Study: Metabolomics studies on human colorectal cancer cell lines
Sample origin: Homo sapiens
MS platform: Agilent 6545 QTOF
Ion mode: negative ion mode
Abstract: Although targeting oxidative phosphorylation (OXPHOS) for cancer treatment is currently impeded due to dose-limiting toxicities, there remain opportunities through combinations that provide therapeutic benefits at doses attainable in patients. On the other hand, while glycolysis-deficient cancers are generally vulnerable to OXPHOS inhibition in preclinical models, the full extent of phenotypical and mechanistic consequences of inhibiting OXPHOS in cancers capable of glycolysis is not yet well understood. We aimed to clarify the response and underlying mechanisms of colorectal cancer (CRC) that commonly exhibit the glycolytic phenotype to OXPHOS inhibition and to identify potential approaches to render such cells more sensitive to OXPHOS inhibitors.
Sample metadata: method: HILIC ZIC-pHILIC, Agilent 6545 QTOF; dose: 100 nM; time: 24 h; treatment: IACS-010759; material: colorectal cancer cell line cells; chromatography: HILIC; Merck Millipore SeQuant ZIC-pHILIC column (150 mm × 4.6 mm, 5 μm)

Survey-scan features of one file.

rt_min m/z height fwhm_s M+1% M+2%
7.20 1052.334 3.1e3 5 - -
7.20 342.163 3.1e3 3 - -
7.20 156.021 3.0e3 3 - -
7.20 169.086 3.0e3 3 - -
7.20 175.097 3.0e3 3 - -
7.20 257.103 3.0e3 4 - -
7.20 247.081 3.0e3 3 - -
7.20 284.151 2.9e3 3 - -
7.20 154.051 2.8e3 7 - -
7.20 87.020 2.8e3 6 - -
7.20 155.071 2.7e3 3 - -
7.20 125.061 2.7e3 4 - -
7.20 99.020 2.7e3 3 - -
7.20 226.109 2.7e3 3 - -
7.20 1023.497 2.6e3 5 - -
7.20 215.056 2.6e3 3 - -
7.20 199.133 2.5e3 3 - -
7.20 179.070 2.5e3 3 - -
7.20 205.107 2.5e3 4 - -
7.20 327.143 2.4e3 3 - -
7.20 242.143 2.4e3 3 - -
7.20 255.085 2.3e3 4 - -
7.20 227.094 2.3e3 3 - -
7.20 175.060 2.3e3 3 - -
7.20 273.094 2.3e3 3 - -
7.20 329.159 2.2e3 4 - -
7.20 185.117 2.2e3 3 - -
7.20 242.194 2.2e3 11 - -
7.20 233.120 2.1e3 3 - -
7.21 178.067 9.7e3 5 - -
7.21 203.092 9.6e3 4 - -
7.21 124.991 9.5e3 3 - -
7.21 243.123 8.6e3 3 - -
7.21 319.140 8.5e3 3 - -
7.21 229.108 7.0e3 3 - -
7.21 216.123 6.7e3 4 - -
7.21 189.094 6.2e3 3 - -
7.21 203.110 6.0e3 4 - -
7.21 158.083 5.9e3 3 - -
7.21 129.070 5.7e3 4 - -
7.21 251.116 5.5e3 4 - -
7.21 388.197 4.5e3 3 - -
7.21 331.139 4.4e3 3 - -
7.21 261.133 4.3e3 3 - -
7.21 174.023 4.1e3 5 - -
7.21 275.110 4.0e3 5 - -
7.21 347.168 3.8e3 3 - -
7.21 183.066 3.7e3 5 - -
7.21 211.097 3.7e3 3 - -
7.21 79.958 3.6e3 6 - -
7.21 230.140 3.6e3 3 - -
7.21 323.113 3.5e3 5 - -
7.21 216.142 3.3e3 3 - -
7.21 296.081 3.2e3 3 - -
7.21 96.960 3.1e3 5 - -
7.21 250.979 2.9e3 5 - -
7.21 375.166 2.8e3 3 - -
7.21 269.138 2.6e3 4 - -
7.21 357.153 2.5e3 4 - -
7.21 261.152 2.4e3 3 - -
7.21 89.025 2.2e3 3 - -
7.22 514.671 2.9e3 4 - -
7.23 184.062 2.0e3 22 - -
7.30 164.999 2.1e3 20 - -
7.31 434.123 2.6e3 7 - -
7.33 250.976 2.6e3 28 - -
7.35 329.115 2.1e3 56 - -
7.38 352.098 5.9e3 7 - -
7.38 418.099 3.5e3 5 - -
7.40 258.941 2.7e3 16 - -
7.40 594.992 2.2e3 5 - -
7.43 267.090 3.1e3 20 - -
7.44 189.034 2.7e3 24 - -
7.47 344.042 2.1e3 16 - -
7.49 120.053 4.9e3 5 - -
7.49 444.995 3.9e3 14 - -
7.56 137.035 2.7e3 18 - -
7.56 297.173 2.2e3 36 - -
7.56 207.084 2.1e3 9 - -
7.57 255.252 2.8e3 195 - -
7.59 494.994 3.1e3 11 - -
7.59 220.936 2.7e3 191 - -
7.60 471.965 2.8e3 3 - -
7.60 353.103 2.1e3 5 - -
7.61 191.082 7.3e3 25 - -
7.61 247.452 3.6e3 11 - -
7.61 98.956 2.1e3 35 - -
7.62 198.971 2.5e3 98 - -
7.65 191.100 3.2e3 26 - -
7.66 344.039 2.2e3 9 - -
7.67 80.966 2.8e3 24 - -
7.68 120.053 5.3e3 4 - -
7.68 416.112 4.1e3 22 - -
7.68 544.992 2.6e3 7 - -
7.72 177.038 4.6e3 24 - -
7.73 112.015 6.6e3 45 - -
7.73 112.028 2.9e3 56 - -
7.74 188.035 6.9e3 45 - -
7.74 188.052 3.9e3 36 - -
7.74 434.123 2.6e3 11 - -
7.75 120.053 6.3e3 4 - -
7.75 138.019 2.2e3 62 - -
7.75 293.197 2.1e3 37 - -
7.76 134.006 7.3e3 20 - -
7.76 418.099 4.5e3 17 - -
7.79 250.977 2.4e3 16 - -
7.81 207.066 3.6e3 41 - -
7.81 353.101 2.3e3 18 - -
7.83 471.966 3.5e3 16 - -
7.83 229.145 3.0e3 24 - -
7.83 207.085 2.6e3 41 - -
7.84 394.998 3.5e3 16 - -
7.90 168.082 5.6e3 18 - -
7.91 281.002 4.0e3 47 - -
7.92 418.098 4.1e3 3 - -
7.92 96.978 2.4e3 80 - -
7.93 120.053 5.5e3 7 - -
7.95 544.992 3.0e3 28 - -
7.95 373.104 2.1e3 43 - -
7.97 247.451 3.6e3 5 - -
7.97 60.994 2.6e3 38 - -
8.04 251.030 2.1e3 23 - -
8.05 434.124 2.9e3 14 - -
8.05 498.978 2.5e3 34 - -
8.08 560.899 8.1e3 23 - -
8.08 247.460 3.6e3 12 - -
8.10 339.221 3.0e3 86 - -
8.10 594.988 2.3e3 9 - -
8.11 120.053 5.2e3 28 - -
8.15 394.997 3.8e3 26 - -
8.19 471.966 3.1e3 9 - -
8.19 293.196 2.5e3 72 - -
8.20 295.003 2.4e3 34 - -
8.22 326.035 2.3e3 7 - -
8.22 111.015 2.0e3 26 - -
8.23 418.098 4.1e3 13 - -
8.23 444.996 3.7e3 38 - -
8.24 352.098 8.4e3 24 - -
8.24 136.991 2.1e3 33 - -
8.24 172.114 2.0e3 20 - -
8.27 498.978 2.4e3 14 - -
8.29 162.023 2.7e3 19 - -
8.29 302.927 2.1e3 131 - -
8.30 391.096 2.3e3 7 - -
8.31 192.050 2.4e3 35 - -
8.32 325.204 5.5e3 98 - -
8.32 192.034 4.3e3 28 - -
8.32 252.107 2.3e3 30 - -
8.32 357.931 2.2e3 119 - -
8.32 250.977 2.1e3 13 - -
8.34 581.958 2.5e3 314 - -
8.35 172.098 3.4e3 23 - -
8.36 594.989 2.0e3 9 - -
8.37 281.002 3.5e3 13 - -
8.39 247.451 3.5e3 11 - -
8.40 471.966 3.4e3 18 - -
8.40 494.996 3.1e3 3 - -
8.40 265.148 2.7e3 108 - -
8.41 277.017 2.0e3 18 - -
8.43 252.087 4.5e3 26 - -
8.43 444.996 3.7e3 9 - -
8.48 297.153 4.7e3 162 - -
8.48 436.109 4.2e3 9 - -
8.50 394.998 3.8e3 9 - -
8.50 331.001 2.3e3 64 - -
8.50 594.990 2.1e3 8 - -
8.52 560.899 7.3e3 55 - -
8.54 372.098 2.8e3 183 - -
8.55 562.899 3.9e3 5 - -
8.55 434.122 3.0e3 11 - -
8.57 297.173 2.2e3 40 - -
8.58 329.115 2.0e3 139 - -
8.59 544.991 2.8e3 16 - -
8.62 235.007 3.0e3 216 - -
8.62 498.978 2.2e3 11 - -
8.66 436.087 7.5e3 218 - -
8.67 187.078 8.9e3 30 - -
8.68 599.156 2.8e3 122 - -
8.68 339.219 2.5e3 5 - -
8.70 247.461 3.5e3 8 - -
8.71 352.098 9.5e3 13 - -
8.72 189.037 2.9e3 32 - -
8.73 344.041 2.6e3 76 - -
8.74 436.110 4.2e3 6 - -
8.75 603.987 2.8e3 8 - -
8.75 200.002 2.2e3 20 - -
8.77 120.053 5.3e3 5 - -
8.79 471.966 3.0e3 8 - -
8.79 280.903 2.4e3 117 - -
8.79 195.005 2.3e3 50 - -
8.80 416.111 5.5e3 39 - -
8.80 181.006 3.5e3 323 - -
8.80 87.008 2.6e3 37 - -
8.81 331.001 2.8e3 15 - -
8.81 379.931 2.0e3 74 - -
8.82 250.977 2.4e3 32 - -
8.83 347.104 3.2e3 166 - -
8.85 434.099 6.8e3 162 - -
8.88 394.997 3.7e3 14 - -
8.88 247.453 3.3e3 5 - -
